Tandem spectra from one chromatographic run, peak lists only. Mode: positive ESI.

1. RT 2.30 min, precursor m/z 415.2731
mzs = { 119.087, 294.248, 295.194, 313.205, 331.215, 355.217, 355.251, 373.225, 373.262 };
intensities = { 2, 5, 100, 32, 3, 21, 3, 6, 3 };

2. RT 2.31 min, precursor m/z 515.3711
mzs = { 245.154, 247.168, 265.177, 273.181, 291.196, 429.201, 445.197, 455.194, 455.244, 515.371 };
intensities = { 2, 20, 20, 18, 6, 6, 3, 6, 3, 100 };

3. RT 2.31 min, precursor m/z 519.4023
mzs = { 104.105, 239.161, 369.275, 382.299, 459.200, 459.246, 460.252, 460.289, 501.392, 519.403 };
intensities = { 5, 11, 4, 4, 16, 6, 34, 5, 8, 100 };

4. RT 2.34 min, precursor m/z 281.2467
mzs = { 121.025, 123.034, 149.023, 150.026, 151.027, 161.131, 162.948, 206.090, 207.090, 263.237 };
intensities = { 6, 4, 51, 77, 100, 6, 9, 7, 10, 8 };

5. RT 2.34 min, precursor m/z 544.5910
mzs = { 104.107, 105.110, 146.981, 184.074, 323.231, 339.289, 342.307, 485.263, 508.373, 514.810 };
intensities = { 21, 6, 5, 12, 8, 13, 5, 100, 9, 16 };

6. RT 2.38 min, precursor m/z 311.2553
mzs = { 56.968, 112.992, 118.927, 121.103, 162.946, 184.072, 192.955, 240.105, 251.237, 311.257 };
intensities = { 10, 11, 5, 5, 6, 24, 10, 7, 10, 100 };

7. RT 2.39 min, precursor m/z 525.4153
mzs = { 86.097, 104.107, 105.111, 125.000, 184.073, 185.076, 342.309, 448.291, 507.365, 523.686 };
intensities = { 5, 28, 8, 8, 100, 39, 8, 4, 64, 6 };

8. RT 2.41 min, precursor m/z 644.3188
mzs = { 203.007, 262.081, 487.287, 525.242, 528.268, 541.220, 546.353, 562.326, 609.437, 644.323 };
intensities = { 7, 11, 4, 4, 5, 55, 21, 14, 5, 100 };

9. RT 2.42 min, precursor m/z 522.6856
mzs = { 104.108, 184.072, 339.293, 468.397, 492.300, 500.809, 504.344, 504.424, 505.429, 506.355 };
intensities = { 24, 100, 4, 7, 9, 13, 26, 5, 13, 18 };

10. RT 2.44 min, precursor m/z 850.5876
mzs = { 104.107, 465.235, 487.279, 546.353, 568.335, 850.590 };
intensities = { 2, 16, 14, 60, 7, 100 };

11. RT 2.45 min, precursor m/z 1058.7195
mzs = { 184.075, 506.358, 524.372, 538.382, 546.354, 627.470, 797.037, 1047.739, 1048.740, 1058.721 };
intensities = { 2, 2, 15, 1, 2, 1, 1, 22, 3, 100 };

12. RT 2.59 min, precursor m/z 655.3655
mzs = { 337.024, 393.087, 394.091, 470.122, 525.181, 526.184, 581.243, 582.246, 637.305, 638.308 };
intensities = { 3, 3, 3, 2, 6, 13, 12, 38, 4, 100 };

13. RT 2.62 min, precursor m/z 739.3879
mzs = { 102.091, 102.128, 103.131, 525.181, 581.241, 582.245, 637.303, 638.308, 659.284, 661.288 };
intensities = { 8, 37, 7, 4, 14, 32, 26, 100, 9, 5 };

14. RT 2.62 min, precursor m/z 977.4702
mzs = { 659.288, 659.788, 660.291 };
intensities = { 100, 6, 23 };

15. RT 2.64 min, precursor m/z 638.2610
mzs = { 337.024, 338.028, 393.087, 394.091, 469.118, 470.122, 525.181, 526.184, 581.244, 582.246 };
intensities = { 12, 7, 12, 11, 6, 9, 18, 37, 33, 100 };

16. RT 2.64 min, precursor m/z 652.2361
mzs = { 337.025, 338.027, 393.089, 394.091, 469.121, 470.124, 525.181, 526.184, 581.242, 582.248 };
intensities = { 49, 28, 44, 23, 22, 33, 37, 82, 23, 100 };

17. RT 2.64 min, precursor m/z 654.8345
mzs = { 337.024, 393.087, 525.181, 526.185, 581.244, 582.248, 637.307, 638.310 };
intensities = { 3, 3, 7, 10, 21, 38, 30, 100 };

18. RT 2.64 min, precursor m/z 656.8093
mzs = { 525.179, 581.242, 582.247, 583.248, 584.250, 637.305, 638.311, 639.312, 640.313, 656.811 };
intensities = { 13, 41, 17, 22, 30, 100, 23, 46, 100, 22 };

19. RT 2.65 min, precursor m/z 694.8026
mzs = { 59.063, 525.183, 579.534, 581.244, 637.305, 638.312, 656.280, 686.288, 686.789, 694.800 };
intensities = { 25, 15, 10, 50, 100, 11, 20, 42, 11, 56 };

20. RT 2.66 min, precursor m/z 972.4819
mzs = { 581.243, 637.306, 638.310, 654.332, 655.336, 972.483 };
intensities = { 14, 100, 20, 31, 5, 18 };

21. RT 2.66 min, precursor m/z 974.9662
mzs = { 581.243, 637.306, 638.310, 654.332, 655.336, 659.288, 660.292, 966.448, 966.951, 974.959 };
intensities = { 14, 100, 19, 16, 3, 72, 12, 3, 3, 59 };

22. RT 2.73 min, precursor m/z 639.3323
mzs = { 337.024, 338.027, 339.029, 394.090, 395.092, 471.125, 526.184, 527.188, 582.247, 583.251 };
intensities = { 4, 5, 4, 5, 5, 4, 13, 27, 24, 100 };

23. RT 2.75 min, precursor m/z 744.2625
mzs = { 184.074, 643.309, 659.287, 662.303, 700.282, 744.264 };
intensities = { 2, 2, 59, 2, 15, 100 };

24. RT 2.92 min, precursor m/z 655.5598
mzs = { 59.063, 525.180, 526.186, 581.242, 582.246, 638.307, 655.562 };
intensities = { 3, 2, 7, 5, 32, 100, 22 };

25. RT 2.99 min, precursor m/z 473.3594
mzs = { 88.112, 420.392, 455.361, 473.358 };
intensities = { 43, 1, 4, 100 };

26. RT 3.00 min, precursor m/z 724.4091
mzs = { 88.113, 568.459, 724.411 };
intensities = { 31, 2, 100 };

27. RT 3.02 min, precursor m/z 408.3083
mzs = { 81.019, 164.103, 178.119, 206.151, 221.175, 250.177, 266.173, 362.302, 406.293, 408.307 };
intensities = { 13, 8, 8, 10, 66, 100, 34, 28, 20, 76 };

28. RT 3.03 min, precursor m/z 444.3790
mzs = { 59.062, 59.083, 311.296, 345.349, 368.297, 377.300, 381.361, 409.370, 427.375, 444.383 };
intensities = { 100, 3, 15, 2, 2, 2, 3, 5, 4, 95 };

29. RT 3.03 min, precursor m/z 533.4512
mzs = { 59.060, 221.158, 231.095, 279.239, 319.111, 473.284, 474.263, 497.444, 515.443, 533.455 };
intensities = { 4, 2, 9, 4, 6, 3, 5, 8, 17, 100 };

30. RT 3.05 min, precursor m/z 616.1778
mzs = { 199.021, 318.267, 453.358, 556.150, 557.163, 581.406, 581.508, 599.478, 599.514, 616.176 };
intensities = { 2, 1, 2, 1, 12, 2, 2, 1, 1, 100 };

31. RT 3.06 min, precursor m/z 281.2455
mzs = { 122.032, 123.034, 149.022, 150.026, 151.027, 175.151, 207.092, 245.223, 263.235, 281.246 };
intensities = { 6, 6, 56, 75, 100, 5, 15, 10, 22, 39 };

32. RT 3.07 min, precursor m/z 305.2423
mzs = { 64.979, 107.084, 119.083, 149.132, 305.244 };
intensities = { 9, 4, 2, 7, 100 };

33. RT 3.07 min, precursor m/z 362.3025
mzs = { 172.943, 253.251, 260.962, 277.213, 283.259, 295.232, 327.288, 339.222, 345.301, 362.303 };
intensities = { 1, 3, 3, 1, 1, 2, 17, 2, 13, 100 };

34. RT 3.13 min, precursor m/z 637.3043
mzs = { 239.046, 337.020, 393.085, 469.114, 525.179, 581.243, 637.306 };
intensities = { 1, 4, 5, 2, 15, 53, 100 };

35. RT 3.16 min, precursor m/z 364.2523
mzs = { 254.257, 255.259, 322.210, 323.224, 323.310, 327.290, 329.296, 341.236, 347.307, 359.245 };
intensities = { 5, 9, 3, 100, 3, 3, 52, 40, 30, 4 };

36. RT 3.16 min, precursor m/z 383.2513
mzs = { 301.141, 322.192, 323.225, 341.236, 359.247, 365.333, 383.253 };
intensities = { 5, 3, 100, 42, 4, 2, 30 };

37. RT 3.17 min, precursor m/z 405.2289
mzs = { 95.085, 279.227, 321.282, 323.226, 327.289, 341.236, 345.218, 359.246, 364.251, 405.229 };
intensities = { 3, 4, 4, 100, 5, 48, 8, 4, 7, 73 };

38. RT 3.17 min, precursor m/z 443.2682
mzs = { 309.210, 323.226, 327.220, 341.236, 359.246, 383.247, 383.279, 401.258, 443.266 };
intensities = { 37, 100, 15, 40, 5, 22, 4, 5, 45 };

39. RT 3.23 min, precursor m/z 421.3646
mzs = { 169.024, 298.020, 326.040, 339.203, 357.216, 379.223, 380.191, 380.228, 403.361, 421.364 };
intensities = { 6, 3, 2, 7, 2, 2, 2, 3, 6, 100 };

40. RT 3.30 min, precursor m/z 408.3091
mzs = { 81.019, 164.104, 178.119, 206.150, 220.166, 221.174, 250.177, 266.172, 362.303, 408.309 };
intensities = { 14, 7, 9, 11, 10, 83, 100, 28, 34, 52 };

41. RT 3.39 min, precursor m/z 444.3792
mzs = { 59.062, 199.170, 310.215, 324.228, 342.241, 381.373, 395.315, 427.336, 427.378, 444.381 };
intensities = { 57, 10, 9, 10, 13, 5, 7, 5, 7, 100 };

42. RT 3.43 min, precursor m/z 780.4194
mzs = { 544.236, 562.255, 575.501, 597.498, 597.550, 720.339, 721.473, 752.419, 752.452, 780.423 };
intensities = { 4, 2, 2, 2, 2, 5, 13, 3, 4, 100 };

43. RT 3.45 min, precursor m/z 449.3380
mzs = { 59.061, 60.093, 259.074, 262.983, 367.273, 389.251, 431.366, 431.393 };
intensities = { 100, 2, 6, 4, 5, 5, 31, 5 };

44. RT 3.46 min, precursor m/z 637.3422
mzs = { 165.030, 337.025, 353.186, 393.087, 469.117, 525.180, 525.210, 581.244, 581.277, 637.341 };
intensities = { 2, 3, 11, 3, 2, 6, 5, 19, 14, 100 };

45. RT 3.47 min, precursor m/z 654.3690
mzs = { 353.188, 393.087, 525.175, 525.221, 581.247, 637.305, 637.341, 654.367 };
intensities = { 7, 3, 2, 2, 28, 100, 64, 12 };

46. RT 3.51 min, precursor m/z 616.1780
mzs = { 343.176, 453.352, 498.149, 556.244, 556.372, 557.160, 581.415, 599.458, 607.443, 616.176 };
intensities = { 1, 1, 2, 2, 1, 12, 1, 1, 2, 100 };

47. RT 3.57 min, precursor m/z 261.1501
mzs = { 98.975, 116.988, 140.002, 141.005, 155.084, 159.004, 159.031, 159.998, 160.034, 178.044 };
intensities = { 100, 18, 34, 23, 16, 48, 29, 16, 27, 34 };

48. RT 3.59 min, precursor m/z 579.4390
mzs = { 300.205, 301.141, 302.221, 405.371, 525.465, 543.476, 544.489, 561.409, 561.488, 579.439 };
intensities = { 1, 9, 1, 1, 1, 3, 1, 1, 10, 100 };

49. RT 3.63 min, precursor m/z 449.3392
mzs = { 59.062, 417.331, 431.343, 431.393, 449.343 };
intensities = { 51, 3, 3, 9, 100 };

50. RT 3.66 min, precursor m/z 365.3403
mzs = { 67.056, 99.066, 109.100, 151.095, 165.166, 185.043, 203.053, 243.103, 320.305, 347.341 };
intensities = { 33, 11, 82, 14, 11, 24, 100, 18, 21, 27 };

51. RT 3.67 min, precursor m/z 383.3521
mzs = { 57.073, 67.056, 109.100, 127.111, 239.232, 301.141, 323.228, 341.307, 365.345, 383.349 };
intensities = { 12, 17, 78, 24, 12, 62, 21, 8, 30, 100 };

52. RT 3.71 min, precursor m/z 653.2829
mzs = { 329.097, 352.999, 385.158, 409.063, 413.262, 485.095, 541.158, 597.219, 653.282 };
intensities = { 3, 1, 1, 3, 1, 2, 12, 27, 100 };

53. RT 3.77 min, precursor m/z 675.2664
mzs = { 184.077, 397.294, 407.137, 615.186, 615.349, 615.430, 617.177, 617.342, 619.283, 675.264 };
intensities = { 2, 3, 4, 4, 3, 8, 2, 4, 1, 100 };

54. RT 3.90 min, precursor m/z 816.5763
mzs = { 184.072, 185.075, 633.454, 676.453, 716.487, 757.444, 798.560, 813.956, 816.574 };
intensities = { 15, 1, 1, 1, 1, 1, 14, 1, 100 };

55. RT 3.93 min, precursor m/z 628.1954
mzs = { 223.063, 266.999, 281.050, 341.017, 355.069, 371.100, 429.089, 445.122, 593.157, 628.194 };
intensities = { 21, 13, 15, 13, 75, 100, 14, 26, 7, 52 };

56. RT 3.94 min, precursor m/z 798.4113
mzs = { 149.023, 184.071, 279.160, 391.282, 413.270, 738.328, 738.399, 780.555, 782.448, 798.414 };
intensities = { 1, 14, 2, 12, 2, 1, 1, 54, 2, 100 };

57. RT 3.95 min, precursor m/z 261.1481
mzs = { 98.974, 99.980, 140.001, 141.002, 158.996, 159.028, 159.034, 160.000, 160.036, 201.026 };
intensities = { 100, 26, 37, 16, 22, 13, 48, 26, 35, 47 };

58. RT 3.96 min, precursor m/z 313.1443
mzs = { 57.080, 65.043, 91.054, 121.027, 149.023, 205.084, 210.929, 239.073, 295.220, 313.145 };
intensities = { 2, 3, 65, 8, 100, 17, 3, 11, 5, 24 };

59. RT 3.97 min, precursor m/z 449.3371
mzs = { 59.062, 69.073, 71.085, 83.086, 367.186, 391.363, 403.361, 403.397, 417.331, 431.375 };
intensities = { 100, 2, 2, 3, 5, 4, 4, 5, 17, 3 };

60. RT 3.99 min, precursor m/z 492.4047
mzs = { 60.082, 102.128, 149.020, 251.045, 307.110, 363.173, 411.094, 419.233, 475.297, 492.403 };
intensities = { 4, 100, 3, 15, 18, 28, 3, 21, 54, 48 };

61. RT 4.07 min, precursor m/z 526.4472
mzs = { 88.112, 177.113, 327.202, 365.285, 413.264, 438.445, 473.434, 491.444, 508.393, 509.410 };
intensities = { 100, 12, 39, 12, 12, 16, 44, 49, 15, 29 };

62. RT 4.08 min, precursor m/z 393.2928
mzs = { 57.071, 149.022, 150.025, 151.027, 167.033, 168.036, 169.038, 280.161, 281.165, 393.293 };
intensities = { 4, 100, 100, 61, 13, 13, 7, 7, 10, 61 };

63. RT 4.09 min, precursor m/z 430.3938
mzs = { 98.099, 116.109, 156.137, 174.148, 297.277, 311.293, 395.348, 412.379, 413.363, 430.389 };
intensities = { 1, 1, 3, 13, 13, 4, 1, 3, 1, 100 };

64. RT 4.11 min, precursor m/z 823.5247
mzs = { 184.072, 310.104, 352.150, 413.267, 416.144, 522.184, 570.314, 763.449, 805.557, 823.523 };
intensities = { 5, 13, 16, 8, 5, 5, 7, 4, 15, 100 };

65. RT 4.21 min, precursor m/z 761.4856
mzs = { 179.106, 184.073, 185.075, 219.174, 619.420, 688.380, 701.415, 743.545, 744.456, 761.488 };
intensities = { 3, 13, 2, 57, 4, 4, 14, 2, 7, 100 };

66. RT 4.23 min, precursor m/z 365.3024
mzs = { 88.113, 95.088, 185.040, 185.052, 203.052, 279.076, 282.974, 320.293, 348.318, 365.302 };
intensities = { 1, 1, 3, 1, 12, 1, 1, 2, 2, 100 };

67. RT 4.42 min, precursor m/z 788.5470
mzs = { 184.072, 185.075, 264.266, 313.239, 401.218, 770.537, 770.567, 770.702, 786.005, 788.547 };
intensities = { 17, 2, 1, 1, 1, 1, 2, 1, 1, 100 };

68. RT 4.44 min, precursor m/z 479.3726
mzs = { 88.112, 89.115, 165.091, 237.119, 372.095, 375.331, 401.344, 405.335, 415.355, 447.339 };
intensities = { 100, 32, 2, 3, 5, 5, 3, 7, 7, 5 };

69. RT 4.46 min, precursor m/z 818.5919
mzs = { 184.072, 613.475, 635.463, 678.471, 718.498, 759.455, 800.581, 815.939, 818.591 };
intensities = { 14, 1, 4, 1, 1, 5, 6, 1, 100 };

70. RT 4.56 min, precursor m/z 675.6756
mzs = { 184.072, 185.075, 186.076, 303.304, 321.315, 338.341, 616.180, 657.520, 673.369, 675.676 };
intensities = { 62, 21, 9, 7, 11, 100, 13, 3, 2, 37 };

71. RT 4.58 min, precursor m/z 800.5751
mzs = { 184.072, 185.076, 782.567, 800.577 };
intensities = { 28, 2, 100, 86 };

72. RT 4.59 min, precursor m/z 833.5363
mzs = { 163.110, 219.173, 498.223, 562.328, 592.261, 648.329, 704.391, 742.441, 798.499, 833.545 };
intensities = { 3, 9, 3, 4, 14, 11, 10, 3, 4, 100 };

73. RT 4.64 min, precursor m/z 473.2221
mzs = { 147.020, 165.030, 229.002, 249.066, 305.130, 361.096, 361.192, 417.159, 417.255, 473.221 };
intensities = { 12, 5, 4, 6, 11, 9, 29, 100, 16, 44 };

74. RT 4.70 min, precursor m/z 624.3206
mzs = { 224.054, 280.117, 455.130, 456.132, 510.189, 511.191, 512.194, 567.253, 568.257, 624.319 };
intensities = { 2, 2, 4, 3, 2, 9, 12, 3, 12, 100 };

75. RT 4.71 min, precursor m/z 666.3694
mzs = { 335.178, 433.152, 453.121, 509.185, 565.246, 621.310, 666.368 };
intensities = { 2, 3, 3, 11, 9, 92, 100 };

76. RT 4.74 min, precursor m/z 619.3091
mzs = { 215.149, 223.050, 339.254, 397.052, 453.115, 499.292, 509.181, 565.236, 601.156, 619.304 };
intensities = { 41, 49, 69, 56, 100, 84, 64, 89, 46, 94 };

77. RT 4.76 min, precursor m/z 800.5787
mzs = { 184.073, 643.294, 782.570, 800.579 };
intensities = { 29, 2, 100, 70 };

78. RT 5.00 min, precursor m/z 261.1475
mzs = { 98.975, 99.979, 140.001, 158.997, 159.032, 160.039, 178.050 };
intensities = { 100, 68, 20, 17, 11, 22, 23 };

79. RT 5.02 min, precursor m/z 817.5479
mzs = { 163.111, 179.106, 219.175, 470.231, 526.292, 576.273, 632.334, 688.395, 800.520, 817.550 };
intensities = { 5, 2, 31, 2, 3, 8, 18, 19, 3, 100 };

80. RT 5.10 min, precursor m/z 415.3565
mzs = { 119.085, 151.073, 175.099, 177.088, 191.105, 205.125, 322.261, 397.388, 398.378, 415.355 };
intensities = { 24, 38, 7, 16, 17, 10, 8, 8, 11, 100 };

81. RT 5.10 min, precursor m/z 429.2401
mzs = { 137.094, 149.095, 165.089, 175.112, 177.091, 191.105, 201.126, 205.121, 233.154, 429.236 };
intensities = { 4, 6, 100, 3, 6, 3, 3, 12, 6, 58 };

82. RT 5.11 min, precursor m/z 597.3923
mzs = { 59.060, 331.129, 387.189, 537.305, 597.397 };
intensities = { 2, 44, 73, 9, 100 };

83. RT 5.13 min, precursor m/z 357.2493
mzs = { 136.929, 162.945, 222.020, 236.234, 239.133, 240.029, 340.356, 348.243, 348.744, 357.248 };
intensities = { 9, 43, 11, 12, 9, 12, 60, 57, 23, 100 };

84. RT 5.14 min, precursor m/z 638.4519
mzs = { 223.051, 279.114, 335.177, 453.121, 509.183, 514.459, 565.246, 582.251, 621.310, 638.452 };
intensities = { 3, 4, 5, 7, 22, 32, 10, 3, 84, 100 };

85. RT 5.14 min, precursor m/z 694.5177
mzs = { 280.262, 448.781, 474.466, 475.467, 492.476, 579.532, 654.418, 664.980, 665.482, 694.516 };
intensities = { 2, 3, 11, 2, 10, 4, 4, 9, 4, 100 };

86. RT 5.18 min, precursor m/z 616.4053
mzs = { 124.937, 184.068, 498.157, 514.467, 557.159, 616.407 };
intensities = { 4, 2, 1, 9, 14, 100 };

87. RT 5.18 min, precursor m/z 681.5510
mzs = { 468.475, 474.466, 492.477, 498.484, 621.312, 622.478, 679.363, 681.551 };
intensities = { 2, 2, 2, 19, 3, 34, 1, 100 };

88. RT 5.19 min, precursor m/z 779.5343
mzs = { 104.106, 184.073, 514.456, 616.412, 638.452, 697.526, 779.533 };
intensities = { 2, 8, 11, 3, 25, 97, 100 };

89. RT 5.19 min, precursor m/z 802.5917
mzs = { 184.072, 784.586, 802.596 };
intensities = { 31, 100, 92 };

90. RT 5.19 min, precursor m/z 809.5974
mzs = { 184.073, 624.520, 626.523, 626.589, 697.535, 749.468, 750.515, 751.509, 791.569, 809.588 };
intensities = { 13, 3, 5, 5, 4, 11, 4, 3, 6, 100 };

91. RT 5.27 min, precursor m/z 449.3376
mzs = { 59.062, 301.131, 304.179, 419.239, 419.742 };
intensities = { 36, 19, 10, 100, 26 };

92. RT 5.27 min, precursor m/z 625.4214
mzs = { 81.071, 175.016, 231.080, 275.062, 331.130, 339.288, 387.193, 543.289, 623.484, 625.421 };
intensities = { 4, 5, 5, 3, 61, 8, 66, 4, 4, 100 };

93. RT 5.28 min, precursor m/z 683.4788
mzs = { 59.060, 86.097, 184.072, 186.084, 262.251, 500.494, 624.482, 683.474 };
intensities = { 3, 3, 74, 3, 8, 13, 25, 100 };

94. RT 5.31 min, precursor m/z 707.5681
mzs = { 494.488, 500.481, 518.489, 524.500, 648.491, 707.566 };
intensities = { 2, 1, 1, 15, 29, 100 };

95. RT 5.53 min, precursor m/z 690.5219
mzs = { 124.999, 184.073, 185.076, 672.553 };
intensities = { 3, 100, 24, 4 };

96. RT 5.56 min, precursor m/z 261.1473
mzs = { 98.977, 99.977, 140.002, 140.015, 140.995, 158.998, 160.001, 160.039, 177.045, 178.047 };
intensities = { 100, 36, 13, 3, 7, 14, 7, 14, 17, 4 };

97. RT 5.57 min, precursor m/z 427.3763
mzs = { 57.074, 121.100, 139.111, 149.097, 185.116, 203.126, 297.244, 315.253, 410.412, 427.371 };
intensities = { 4, 13, 17, 5, 100, 21, 11, 28, 4, 95 };

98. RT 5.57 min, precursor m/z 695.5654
mzs = { 482.489, 488.479, 506.500, 512.498, 580.539, 636.493, 695.569 };
intensities = { 3, 1, 1, 18, 5, 32, 100 };

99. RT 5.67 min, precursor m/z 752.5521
mzs = { 146.981, 465.237, 547.472, 569.455, 693.448, 750.095 };
intensities = { 15, 3, 24, 84, 100, 4 };

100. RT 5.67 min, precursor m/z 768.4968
mzs = { 162.954, 184.072, 547.470, 569.455, 585.423, 693.445, 709.421, 752.519, 766.053, 768.495 };
intensities = { 2, 11, 3, 3, 1, 2, 19, 1, 1, 100 };

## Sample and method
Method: QTOF positive mode
Run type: pooled QC
Title: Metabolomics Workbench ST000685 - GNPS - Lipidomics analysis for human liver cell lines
